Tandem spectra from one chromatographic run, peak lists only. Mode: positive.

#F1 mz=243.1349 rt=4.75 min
#mass, INTENSITY [%]
243.132, 100
234.126, 63
232.126, 42
240.023, 32
214.120, 27
225.199, 23
230.930, 17
200.092, 17
241.129, 16
205.923, 16
203.998, 15
134.942, 15
176.971, 14
196.085, 14
235.736, 14
240.075, 14
234.248, 13
212.937, 12
160.954, 12
185.905, 12
239.931, 12
222.013, 12

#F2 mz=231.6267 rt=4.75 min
#mass, INTENSITY [%]
204.005, 100
88.077, 88
224.130, 51
222.012, 45
213.921, 43
159.951, 40
134.011, 33
187.154, 33
168.946, 27
172.947, 27
230.112, 24
199.067, 20
211.217, 17
152.803, 11

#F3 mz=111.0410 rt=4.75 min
#mass, INTENSITY [%]
88.023, 100
97.031, 76
87.007, 40
93.014, 34
91.032, 33
74.977, 28
93.047, 25
92.023, 20
100.054, 7

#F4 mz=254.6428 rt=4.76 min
#mass, INTENSITY [%]
234.952, 100
252.962, 74
223.930, 42
232.984, 36
248.938, 31
238.935, 28
219.962, 25
230.929, 25
240.020, 24
240.942, 23
235.951, 21
239.947, 21
225.931, 20
237.096, 20
216.933, 20
182.919, 20
147.032, 19
165.888, 19
217.942, 18
109.100, 16
237.943, 16
205.113, 15

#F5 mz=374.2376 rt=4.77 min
#mass, INTENSITY [%]
374.235, 100
160.987, 11
354.889, 7
327.850, 4
369.180, 4
191.101, 4
345.196, 4
257.259, 4
133.053, 4
336.879, 3
345.027, 3
277.125, 3
336.385, 3
183.080, 3
359.220, 3
184.096, 3
274.169, 3
315.178, 3
330.185, 3
215.107, 3
323.232, 3
214.254, 2

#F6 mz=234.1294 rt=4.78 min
#mass, INTENSITY [%]
216.940, 100
195.019, 87
91.046, 86
125.096, 81
163.028, 80
116.001, 78
164.079, 78
229.080, 71
178.060, 70
159.098, 70
183.109, 62
216.109, 54
111.000, 52
214.914, 42
117.899, 29

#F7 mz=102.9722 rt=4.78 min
#mass, INTENSITY [%]
84.959, 100
88.025, 32
79.018, 17
90.224, 10
99.530, 10

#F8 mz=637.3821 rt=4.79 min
#mass, INTENSITY [%]
637.376, 100
635.387, 10
251.265, 5
240.108, 4
294.180, 4
583.262, 4
395.178, 4
513.019, 3
634.013, 3
177.109, 3
324.119, 3
502.245, 3
464.551, 3
350.870, 3
441.267, 3
551.218, 3
233.051, 3
191.142, 3
295.871, 3
423.761, 3
616.343, 3
558.756, 3

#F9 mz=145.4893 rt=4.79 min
#mass, INTENSITY [%]
133.976, 100
115.968, 99
106.964, 42
120.981, 26
84.963, 25
140.024, 20
103.975, 19
99.004, 17
121.972, 12
124.976, 12
134.033, 9

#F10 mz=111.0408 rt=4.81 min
#mass, INTENSITY [%]
79.017, 100
88.023, 68
97.030, 62
74.977, 27
100.036, 22
92.986, 22
91.030, 16
102.018, 9
92.947, 5

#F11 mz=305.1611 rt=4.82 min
#mass, INTENSITY [%]
305.159, 100
249.900, 14
182.109, 14
231.898, 14
271.102, 13
280.944, 13
132.055, 12
296.131, 12
235.110, 12
252.868, 11
289.272, 11
229.082, 11
303.201, 10
285.150, 10
297.900, 8
263.091, 8
249.104, 8
257.120, 8
287.113, 8
202.103, 8
281.142, 8
257.890, 7

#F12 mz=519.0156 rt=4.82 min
#mass, INTENSITY [%]
507.497, 100
499.001, 42
498.488, 39
508.005, 39
512.508, 39
416.228, 37
177.124, 36
517.312, 36
452.332, 35
349.807, 35
484.794, 35
479.853, 34
516.516, 34
516.189, 34
468.821, 33
267.188, 33
415.274, 31
386.474, 31
489.505, 31
169.125, 30
263.140, 30
269.068, 30

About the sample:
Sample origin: Homo sapiens
Acquired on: maXis
Extract: ethanol-water 1:1
Method: C18 reverse phase, ESI positive, maXis
Clinical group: healthy
Material: facial skin swab
Title: Shiseido skin samples
